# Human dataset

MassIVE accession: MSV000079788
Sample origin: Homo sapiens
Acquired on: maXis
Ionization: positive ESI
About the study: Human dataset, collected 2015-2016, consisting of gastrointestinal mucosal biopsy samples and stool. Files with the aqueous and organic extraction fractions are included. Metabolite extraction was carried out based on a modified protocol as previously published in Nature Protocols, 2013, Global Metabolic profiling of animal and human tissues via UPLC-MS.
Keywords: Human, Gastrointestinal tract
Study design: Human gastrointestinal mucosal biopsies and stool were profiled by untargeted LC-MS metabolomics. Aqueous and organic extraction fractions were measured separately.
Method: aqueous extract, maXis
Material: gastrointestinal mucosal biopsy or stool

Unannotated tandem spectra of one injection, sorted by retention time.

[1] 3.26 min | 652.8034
Peak m/z | rel_int
:--- | :---
129.101 | 100
130.085 | 19
147.112 | 21
213.085 | 32
226.118 | 53
244.129 | 24
258.144 | 29
344.126 | 21
544.203 | 25
652.802 | 38

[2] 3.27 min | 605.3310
Peak m/z | rel_int
:--- | :---
110.071 | 22
129.102 | 54
130.108 | 24
156.076 | 100
169.094 | 21
183.148 | 29
227.112 | 29
258.111 | 24
313.165 | 22
605.331 | 29

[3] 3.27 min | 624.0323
Peak m/z | rel_int
:--- | :---
477.987 | 4
540.004 | 11
558.014 | 4
622.029 | 100

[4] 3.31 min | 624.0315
Peak m/z | rel_int
:--- | :---
477.987 | 5
540.004 | 11
558.014 | 4
622.029 | 100

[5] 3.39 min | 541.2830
Peak m/z | rel_int
:--- | :---
110.071 | 53
143.118 | 48
156.077 | 100
159.072 | 34
171.113 | 47
187.072 | 38
216.096 | 58
227.112 | 93
286.137 | 80
497.224 | 47

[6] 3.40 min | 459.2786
Peak m/z | rel_int
:--- | :---
129.100 | 46
133.085 | 100
140.072 | 46
147.112 | 39
171.115 | 33
177.113 | 37
194.095 | 33
201.125 | 54
228.131 | 37
260.197 | 35

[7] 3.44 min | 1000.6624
Peak m/z | rel_int
:--- | :---
120.081 | 44
159.075 | 100
177.102 | 36
223.107 | 53
230.113 | 84
242.110 | 53
312.156 | 43
356.189 | 31
366.179 | 40
384.186 | 92

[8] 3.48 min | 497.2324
Peak m/z | rel_int
:--- | :---
120.083 | 11
129.100 | 42
130.089 | 12
136.075 | 31
182.091 | 11
215.139 | 14
235.148 | 12
241.136 | 14
244.132 | 15
497.233 | 100

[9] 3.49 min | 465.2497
Peak m/z | rel_int
:--- | :---
110.070 | 28
129.102 | 36
130.109 | 28
173.056 | 37
187.106 | 50
211.145 | 27
215.101 | 64
226.152 | 40
244.163 | 100
302.128 | 33

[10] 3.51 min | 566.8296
Peak m/z | rel_int
:--- | :---
108.044 | 11
110.070 | 8
129.102 | 6
156.011 | 80
173.127 | 11
201.122 | 8
230.115 | 11
231.099 | 8
285.019 | 100
286.024 | 9

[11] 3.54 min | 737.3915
Peak m/z | rel_int
:--- | :---
129.101 | 86
147.113 | 28
186.122 | 32
244.165 | 100
283.141 | 27
301.151 | 30
396.221 | 37
414.230 | 61
513.301 | 57
737.389 | 40

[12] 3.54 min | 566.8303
Peak m/z | rel_int
:--- | :---
108.044 | 12
129.100 | 7
156.011 | 92
157.013 | 11
173.127 | 21
201.122 | 12
213.085 | 9
230.112 | 6
231.097 | 7
285.019 | 100

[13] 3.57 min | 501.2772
Peak m/z | rel_int
:--- | :---
110.070 | 40
129.101 | 100
158.091 | 41
189.118 | 33
242.106 | 28
245.069 | 31
258.103 | 44
286.139 | 31
424.214 | 34
485.265 | 40

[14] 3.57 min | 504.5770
Peak m/z | rel_int
:--- | :---
102.054 | 23
129.100 | 100
130.084 | 22
136.073 | 25
171.073 | 36
199.070 | 22
219.075 | 53
227.065 | 25
230.146 | 23
310.169 | 41

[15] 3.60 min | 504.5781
Peak m/z | rel_int
:--- | :---
102.054 | 27
129.100 | 100
136.074 | 40
147.110 | 27
171.074 | 38
181.058 | 22
217.078 | 22
219.076 | 34
230.147 | 29
245.073 | 31

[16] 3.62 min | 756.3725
Peak m/z | rel_int
:--- | :---
102.056 | 44
129.102 | 100
187.069 | 27
209.094 | 23
213.089 | 26
226.115 | 28
240.134 | 24
244.129 | 26
578.815 | 23
683.331 | 21

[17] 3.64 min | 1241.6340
Peak m/z | rel_int
:--- | :---
129.101 | 100
226.119 | 31
227.124 | 10
244.129 | 44
355.159 | 14
373.170 | 16
491.208 | 14
619.312 | 10
1215.357 | 11
1241.631 | 64

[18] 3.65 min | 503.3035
Peak m/z | rel_int
:--- | :---
102.055 | 23
129.105 | 26
133.085 | 100
141.102 | 26
147.113 | 24
177.113 | 70
187.141 | 31
202.082 | 24
258.147 | 27
284.162 | 24

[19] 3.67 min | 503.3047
Peak m/z | rel_int
:--- | :---
116.068 | 20
120.081 | 29
129.102 | 19
133.085 | 100
134.092 | 26
147.113 | 26
159.094 | 21
177.111 | 48
183.111 | 17
244.168 | 22

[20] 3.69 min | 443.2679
Peak m/z | rel_int
:--- | :---
129.101 | 100
140.070 | 53
143.117 | 57
147.112 | 25
157.096 | 31
171.111 | 39
173.127 | 42
184.107 | 31
212.102 | 36
262.138 | 30

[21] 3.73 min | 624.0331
Peak m/z | rel_int
:--- | :---
477.987 | 4
540.005 | 11
622.029 | 100

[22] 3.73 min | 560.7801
Peak m/z | rel_int
:--- | :---
110.071 | 42
115.086 | 30
120.079 | 35
129.103 | 100
130.106 | 30
136.074 | 48
147.111 | 30
155.077 | 30
167.079 | 35
240.132 | 42

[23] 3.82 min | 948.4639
Peak m/z | rel_int
:--- | :---
187.070 | 7
227.065 | 26
245.076 | 25
288.117 | 26
301.148 | 17
316.113 | 100
317.117 | 14
387.151 | 59
388.152 | 20
486.219 | 11

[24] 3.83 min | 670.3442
Peak m/z | rel_int
:--- | :---
136.075 | 31
173.126 | 21
192.100 | 12
237.123 | 100
238.123 | 25
265.117 | 32
334.138 | 15
335.144 | 15
352.148 | 29
622.026 | 21

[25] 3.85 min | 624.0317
Peak m/z | rel_int
:--- | :---
477.988 | 5
540.005 | 12
558.016 | 4
622.029 | 100

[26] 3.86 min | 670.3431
Peak m/z | rel_int
:--- | :---
129.102 | 51
136.075 | 29
155.083 | 26
173.128 | 44
185.090 | 27
199.105 | 25
237.120 | 100
244.129 | 30
334.136 | 25
622.028 | 64

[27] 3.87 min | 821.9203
Peak m/z | rel_int
:--- | :---
129.101 | 100
147.073 | 49
185.091 | 38
197.136 | 29
201.089 | 31
213.084 | 36
226.117 | 74
240.130 | 45
244.127 | 33
774.327 | 30

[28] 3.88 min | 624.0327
Peak m/z | rel_int
:--- | :---
477.988 | 5
540.005 | 12
622.029 | 100

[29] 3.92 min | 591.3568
Peak m/z | rel_int
:--- | :---
110.070 | 50
129.102 | 70
133.086 | 100
159.091 | 24
187.071 | 30
213.086 | 45
215.138 | 29
226.117 | 38
244.130 | 23
344.134 | 21

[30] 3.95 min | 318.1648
Peak m/z | rel_int
:--- | :---
110.073 | 68
116.011 | 50
150.059 | 54
159.091 | 100
162.057 | 50
170.916 | 70
189.043 | 82
207.107 | 55
224.897 | 54
249.874 | 66

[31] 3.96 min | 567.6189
Peak m/z | rel_int
:--- | :---
129.102 | 76
136.075 | 100
137.079 | 30
197.127 | 30
215.138 | 51
226.119 | 30
240.138 | 28
244.126 | 27
251.101 | 56
378.160 | 34

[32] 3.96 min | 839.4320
Peak m/z | rel_int
:--- | :---
157.096 | 94
205.100 | 100
206.106 | 25
228.130 | 31
233.095 | 90
234.097 | 21
240.131 | 19
332.163 | 26
502.169 | 18
817.447 | 18

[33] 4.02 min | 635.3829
Peak m/z | rel_int
:--- | :---
110.071 | 24
120.079 | 22
129.100 | 25
133.085 | 100
136.071 | 18
156.101 | 23
169.099 | 18
175.096 | 25
177.112 | 58
228.135 | 18

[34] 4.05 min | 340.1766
Peak m/z | rel_int
:--- | :---
104.073 | 32
118.041 | 30
125.060 | 30
162.058 | 32
189.041 | 63
190.057 | 30
241.110 | 30
254.853 | 31
255.063 | 29
337.668 | 100

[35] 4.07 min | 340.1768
Peak m/z | rel_int
:--- | :---
132.085 | 72
171.012 | 73
190.998 | 72
196.089 | 88
199.141 | 77
233.067 | 100
241.005 | 77
319.249 | 79
337.673 | 76
340.182 | 74

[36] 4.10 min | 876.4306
Peak m/z | rel_int
:--- | :---
129.101 | 100
157.096 | 35
159.091 | 35
169.134 | 33
175.053 | 33
191.053 | 36
226.117 | 36
398.199 | 29
622.037 | 28
708.349 | 37

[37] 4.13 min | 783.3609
Peak m/z | rel_int
:--- | :---
129.101 | 100
147.112 | 19
226.117 | 57
244.129 | 50
245.134 | 20
262.138 | 21
409.207 | 20
530.192 | 23
568.290 | 20
783.359 | 35

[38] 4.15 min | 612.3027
Peak m/z | rel_int
:--- | :---
110.071 | 38
120.080 | 22
130.086 | 12
136.075 | 17
166.060 | 11
207.123 | 15
235.118 | 27
237.122 | 100
238.126 | 15
265.117 | 23

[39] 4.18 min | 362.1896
Peak m/z | rel_int
:--- | :---
133.087 | 53
151.959 | 63
213.088 | 84
241.110 | 57
270.843 | 57
282.070 | 63
322.139 | 63
359.663 | 54
359.692 | 58
362.186 | 100

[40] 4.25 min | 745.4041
Peak m/z | rel_int
:--- | :---
110.069 | 2
115.084 | 1
120.079 | 1
129.099 | 2
133.085 | 2
136.071 | 1
168.098 | 1
183.082 | 1
221.131 | 1
745.403 | 100

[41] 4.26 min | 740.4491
Peak m/z | rel_int
:--- | :---
131.069 | 8
133.083 | 100
134.087 | 10
177.109 | 56
219.116 | 7
221.133 | 18
265.157 | 12
309.184 | 9
723.420 | 18
740.446 | 17

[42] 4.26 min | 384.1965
Peak m/z | rel_int
:--- | :---
133.083 | 14
144.078 | 10
177.110 | 20
196.081 | 11
221.132 | 11
331.168 | 10
359.673 | 10
381.688 | 20
382.196 | 13
384.196 | 100

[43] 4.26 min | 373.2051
Peak m/z | rel_int
:--- | :---
133.082 | 100
170.058 | 16
174.069 | 16
177.108 | 71
178.114 | 23
199.091 | 20
232.104 | 16
254.916 | 15
289.993 | 15
305.144 | 19

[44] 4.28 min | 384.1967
Peak m/z | rel_int
:--- | :---
129.109 | 12
133.082 | 13
177.108 | 11
183.141 | 11
205.126 | 11
227.052 | 15
277.096 | 13
331.209 | 13
381.690 | 13
384.193 | 100

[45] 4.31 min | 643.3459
Peak m/z | rel_int
:--- | :---
102.057 | 28
129.107 | 49
136.079 | 24
219.086 | 24
230.156 | 26
243.105 | 21
245.086 | 26
263.149 | 100
264.153 | 25
376.132 | 20

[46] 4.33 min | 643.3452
Peak m/z | rel_int
:--- | :---
102.060 | 43
104.058 | 26
114.060 | 22
129.106 | 100
136.081 | 25
217.091 | 23
230.160 | 22
245.086 | 32
263.149 | 87
334.189 | 23

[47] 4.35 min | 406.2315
Peak m/z | rel_int
:--- | :---
133.090 | 10
144.083 | 5
177.117 | 8
189.049 | 4
207.060 | 4
233.077 | 5
403.230 | 9
403.728 | 8
404.229 | 5
406.233 | 100

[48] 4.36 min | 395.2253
Peak m/z | rel_int
:--- | :---
133.085 | 100
144.075 | 25
166.092 | 17
177.112 | 54
287.146 | 19
307.136 | 15
309.152 | 16
311.166 | 17
347.181 | 17
375.196 | 24

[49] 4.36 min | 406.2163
Peak m/z | rel_int
:--- | :---
133.085 | 8
144.076 | 4
177.113 | 6
233.068 | 7
381.692 | 5
393.205 | 5
403.204 | 5
403.708 | 11
404.206 | 7
406.215 | 100

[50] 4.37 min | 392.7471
Peak m/z | rel_int
:--- | :---
102.066 | 60
120.081 | 52
124.082 | 35
133.085 | 100
144.076 | 23
146.096 | 22
177.113 | 36
221.141 | 29
307.134 | 22
309.148 | 21

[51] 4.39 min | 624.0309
Peak m/z | rel_int
:--- | :---
477.988 | 5
540.005 | 12
558.014 | 4
622.029 | 100

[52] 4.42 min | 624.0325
Peak m/z | rel_int
:--- | :---
477.988 | 4
540.005 | 11
622.029 | 100

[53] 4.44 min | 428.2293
Peak m/z | rel_int
:--- | :---
133.085 | 7
142.036 | 3
144.077 | 3
177.111 | 6
221.137 | 4
233.070 | 5
425.223 | 4
425.724 | 4
426.223 | 7
428.230 | 100

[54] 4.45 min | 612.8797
Peak m/z | rel_int
:--- | :---
120.081 | 11
129.102 | 32
197.094 | 13
215.102 | 25
215.138 | 100
216.142 | 21
240.132 | 10
286.175 | 11
310.176 | 13
612.879 | 17

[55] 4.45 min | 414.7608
Peak m/z | rel_int
:--- | :---
102.068 | 35
124.080 | 19
133.086 | 100
144.073 | 14
155.097 | 9
170.059 | 7
177.112 | 51
195.116 | 8
199.092 | 7
221.136 | 14

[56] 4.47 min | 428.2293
Peak m/z | rel_int
:--- | :---
110.072 | 8
129.102 | 8
133.085 | 11
152.057 | 9
177.112 | 17
189.046 | 7
262.133 | 7
425.726 | 12
426.222 | 10
428.228 | 100

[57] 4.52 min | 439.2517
Peak m/z | rel_int
:--- | :---
102.067 | 20
124.080 | 11
133.085 | 100
136.075 | 11
144.077 | 36
177.111 | 74
187.143 | 17
221.135 | 20
335.173 | 10
391.192 | 11

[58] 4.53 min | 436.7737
Peak m/z | rel_int
:--- | :---
102.067 | 30
124.081 | 16
133.086 | 100
144.076 | 12
166.088 | 11
177.111 | 51
185.166 | 10
187.144 | 22
221.135 | 20
287.143 | 10

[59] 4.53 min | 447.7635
Peak m/z | rel_int
:--- | :---
120.080 | 79
133.085 | 81
144.077 | 71
166.089 | 36
177.111 | 100
189.042 | 28
221.137 | 29
233.068 | 33
262.124 | 38
277.094 | 29

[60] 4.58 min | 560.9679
Peak m/z | rel_int
:--- | :---
110.072 | 22
129.102 | 20
146.061 | 12
159.092 | 12
166.061 | 21
188.069 | 100
189.072 | 10
205.095 | 14
209.140 | 13
237.132 | 24

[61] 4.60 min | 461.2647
Peak m/z | rel_int
:--- | :---
102.067 | 20
124.080 | 14
131.069 | 12
133.085 | 100
144.075 | 26
146.094 | 8
155.096 | 10
166.088 | 15
177.112 | 59
221.137 | 12

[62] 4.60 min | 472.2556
Peak m/z | rel_int
:--- | :---
133.086 | 11
134.088 | 2
144.076 | 9
177.111 | 8
221.139 | 3
233.071 | 2
469.247 | 9
469.749 | 7
470.247 | 4
472.255 | 100

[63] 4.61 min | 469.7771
Peak m/z | rel_int
:--- | :---
133.085 | 100
144.076 | 41
177.111 | 72
188.101 | 10
196.083 | 10
221.136 | 15
233.067 | 16
262.124 | 11
277.094 | 13
447.236 | 12

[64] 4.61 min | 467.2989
Peak m/z | rel_int
:--- | :---
102.067 | 25
124.079 | 21
133.086 | 100
144.076 | 40
155.098 | 13
177.112 | 79
233.071 | 21
262.123 | 14
277.092 | 19
447.234 | 13

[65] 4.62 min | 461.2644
Peak m/z | rel_int
:--- | :---
102.065 | 16
124.078 | 15
131.097 | 12
133.085 | 100
136.062 | 18
144.075 | 30
177.112 | 38
221.138 | 34
269.124 | 13
303.138 | 12

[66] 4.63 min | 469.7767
Peak m/z | rel_int
:--- | :---
102.065 | 38
120.080 | 31
129.098 | 28
133.085 | 100
144.079 | 30
177.111 | 87
213.080 | 34
221.137 | 38
251.083 | 35
284.131 | 35

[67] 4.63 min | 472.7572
Peak m/z | rel_int
:--- | :---
129.101 | 30
130.064 | 24
131.085 | 22
133.085 | 17
144.078 | 21
159.093 | 17
221.141 | 17
260.132 | 19
347.172 | 25
472.756 | 100

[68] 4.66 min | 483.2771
Peak m/z | rel_int
:--- | :---
102.068 | 13
124.081 | 13
129.102 | 18
133.086 | 100
144.077 | 35
146.092 | 14
175.102 | 12
177.113 | 75
215.134 | 12
221.138 | 19

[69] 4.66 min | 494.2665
Peak m/z | rel_int
:--- | :---
120.078 | 3
133.087 | 6
144.077 | 8
166.090 | 4
177.111 | 8
221.138 | 3
491.258 | 7
491.761 | 8
492.258 | 3
494.269 | 100

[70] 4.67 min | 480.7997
Peak m/z | rel_int
:--- | :---
102.067 | 19
124.080 | 16
131.069 | 8
133.086 | 100
134.088 | 8
144.076 | 22
146.094 | 11
155.098 | 12
177.111 | 69
221.138 | 11

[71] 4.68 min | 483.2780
Peak m/z | rel_int
:--- | :---
102.067 | 23
124.080 | 14
133.085 | 100
144.077 | 38
146.093 | 10
155.099 | 12
166.090 | 13
177.111 | 62
221.136 | 10
375.200 | 8

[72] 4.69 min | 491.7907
Peak m/z | rel_int
:--- | :---
102.066 | 16
133.086 | 100
144.076 | 50
166.090 | 22
177.112 | 85
188.103 | 14
221.139 | 21
233.069 | 14
262.128 | 17
469.247 | 15

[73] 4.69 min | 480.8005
Peak m/z | rel_int
:--- | :---
102.067 | 32
124.079 | 13
131.069 | 11
133.086 | 100
144.076 | 14
146.093 | 8
155.098 | 9
177.111 | 52
188.105 | 10
259.114 | 6

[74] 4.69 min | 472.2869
Peak m/z | rel_int
:--- | :---
102.067 | 34
124.081 | 32
129.102 | 21
133.085 | 100
146.093 | 17
155.100 | 14
177.111 | 40
178.114 | 17
219.151 | 14
225.091 | 15

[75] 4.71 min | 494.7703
Peak m/z | rel_int
:--- | :---
104.051 | 24
110.071 | 34
120.081 | 27
129.100 | 43
133.086 | 33
159.093 | 30
237.142 | 23
426.112 | 24
451.260 | 25
494.768 | 100

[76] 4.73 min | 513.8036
Peak m/z | rel_int
:--- | :---
102.067 | 10
124.082 | 12
133.085 | 100
144.076 | 48
166.089 | 39
177.111 | 80
188.101 | 14
210.115 | 9
221.139 | 23
277.096 | 9

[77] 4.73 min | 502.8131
Peak m/z | rel_int
:--- | :---
102.067 | 17
124.080 | 17
133.085 | 100
144.077 | 18
146.094 | 9
155.099 | 12
166.088 | 10
177.111 | 70
178.116 | 6
221.139 | 14

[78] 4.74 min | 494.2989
Peak m/z | rel_int
:--- | :---
102.068 | 56
117.091 | 8
120.080 | 7
124.080 | 45
129.101 | 9
133.085 | 100
134.089 | 8
146.093 | 18
155.098 | 29
177.110 | 47

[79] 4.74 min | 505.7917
Peak m/z | rel_int
:--- | :---
102.066 | 13
133.085 | 100
144.076 | 37
146.094 | 8
155.098 | 9
166.091 | 9
177.112 | 64
178.114 | 10
221.138 | 20
331.173 | 10

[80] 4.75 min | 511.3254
Peak m/z | rel_int
:--- | :---
102.067 | 29
133.086 | 100
144.076 | 47
155.098 | 23
166.089 | 24
175.096 | 11
177.112 | 75
188.101 | 23
221.137 | 36
233.070 | 16

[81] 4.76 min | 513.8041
Peak m/z | rel_int
:--- | :---
102.067 | 15
120.080 | 12
124.080 | 14
133.085 | 100
134.092 | 12
144.077 | 45
166.090 | 21
177.111 | 70
188.102 | 26
221.137 | 15

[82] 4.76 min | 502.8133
Peak m/z | rel_int
:--- | :---
102.066 | 38
124.080 | 31
129.100 | 22
133.086 | 100
144.076 | 31
155.097 | 16
166.087 | 13
177.112 | 56
221.139 | 24
479.244 | 15

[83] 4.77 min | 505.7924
Peak m/z | rel_int
:--- | :---
102.067 | 41
131.069 | 17
133.085 | 100
146.093 | 15
166.087 | 19
177.111 | 56
188.101 | 15
199.073 | 18
221.137 | 36
479.243 | 16

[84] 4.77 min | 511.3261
Peak m/z | rel_int
:--- | :---
102.067 | 75
129.101 | 42
133.084 | 100
155.101 | 37
157.131 | 31
159.086 | 38
166.089 | 36
177.114 | 46
221.137 | 34
491.253 | 30

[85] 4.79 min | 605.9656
Peak m/z | rel_int
:--- | :---
110.071 | 100
120.079 | 46
129.101 | 63
136.077 | 48
162.100 | 26
166.060 | 31
207.122 | 33
225.096 | 27
235.118 | 48
237.122 | 35

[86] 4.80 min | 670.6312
Peak m/z | rel_int
:--- | :---
129.101 | 100
143.116 | 22
183.149 | 33
201.125 | 24
211.141 | 35
235.104 | 26
240.138 | 28
340.183 | 27
622.024 | 50
623.034 | 43

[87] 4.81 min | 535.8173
Peak m/z | rel_int
:--- | :---
102.067 | 11
124.079 | 8
133.086 | 100
134.089 | 11
144.076 | 53
166.089 | 23
177.112 | 75
188.102 | 18
218.097 | 7
221.137 | 17

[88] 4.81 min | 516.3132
Peak m/z | rel_int
:--- | :---
102.067 | 50
111.072 | 7
124.081 | 38
133.085 | 100
146.093 | 15
155.099 | 19
175.094 | 7
177.112 | 37
178.116 | 7
221.136 | 7

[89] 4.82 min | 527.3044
Peak m/z | rel_int
:--- | :---
102.067 | 19
124.080 | 10
131.069 | 7
133.086 | 100
134.089 | 10
144.076 | 29
155.100 | 8
166.088 | 14
177.112 | 69
221.137 | 19

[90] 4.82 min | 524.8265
Peak m/z | rel_int
:--- | :---
102.066 | 27
124.080 | 26
133.085 | 100
144.076 | 22
146.095 | 17
166.088 | 13
177.111 | 56
178.115 | 9
221.137 | 16
391.190 | 7

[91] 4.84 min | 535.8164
Peak m/z | rel_int
:--- | :---
120.079 | 20
133.086 | 70
144.077 | 53
155.100 | 30
157.138 | 15
166.091 | 28
177.112 | 100
213.123 | 13
221.134 | 23
228.170 | 14

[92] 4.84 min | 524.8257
Peak m/z | rel_int
:--- | :---
102.067 | 31
110.071 | 29
124.079 | 23
129.102 | 41
133.086 | 100
136.073 | 23
144.077 | 32
146.092 | 38
177.111 | 65
227.100 | 21

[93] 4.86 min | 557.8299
Peak m/z | rel_int
:--- | :---
102.067 | 17
131.071 | 9
133.085 | 100
134.090 | 9
144.076 | 70
155.099 | 14
166.089 | 48
177.111 | 75
188.102 | 16
221.137 | 28

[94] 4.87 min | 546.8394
Peak m/z | rel_int
:--- | :---
102.068 | 27
124.080 | 10
133.086 | 100
144.076 | 22
146.095 | 9
155.098 | 16
166.090 | 11
177.111 | 51
178.114 | 6
221.137 | 16

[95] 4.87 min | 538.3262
Peak m/z | rel_int
:--- | :---
102.067 | 39
111.072 | 10
124.080 | 40
133.086 | 100
134.089 | 10
146.094 | 16
155.099 | 9
168.105 | 6
177.111 | 39
221.137 | 7

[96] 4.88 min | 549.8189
Peak m/z | rel_int
:--- | :---
102.066 | 12
124.080 | 8
133.086 | 100
134.088 | 8
144.076 | 38
166.089 | 28
177.112 | 77
188.102 | 9
221.138 | 20
243.121 | 7

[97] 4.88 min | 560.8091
Peak m/z | rel_int
:--- | :---
133.085 | 13
144.077 | 10
166.089 | 6
177.112 | 8
178.115 | 2
188.101 | 4
213.085 | 2
221.137 | 3
557.799 | 3
560.809 | 100

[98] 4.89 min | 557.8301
Peak m/z | rel_int
:--- | :---
124.081 | 16
133.085 | 100
144.077 | 45
166.089 | 41
177.112 | 70
188.102 | 14
201.121 | 15
221.137 | 12
240.113 | 18
265.165 | 16

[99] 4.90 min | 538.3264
Peak m/z | rel_int
:--- | :---
102.068 | 46
124.080 | 42
129.103 | 17
133.086 | 100
146.093 | 19
155.097 | 26
159.074 | 20
175.093 | 22
177.110 | 62
183.149 | 17

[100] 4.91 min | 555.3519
Peak m/z | rel_int
:--- | :---
124.081 | 26
129.100 | 30
133.086 | 100
144.074 | 59
159.092 | 38
177.112 | 40
199.176 | 36
201.120 | 24
221.136 | 43
244.092 | 25
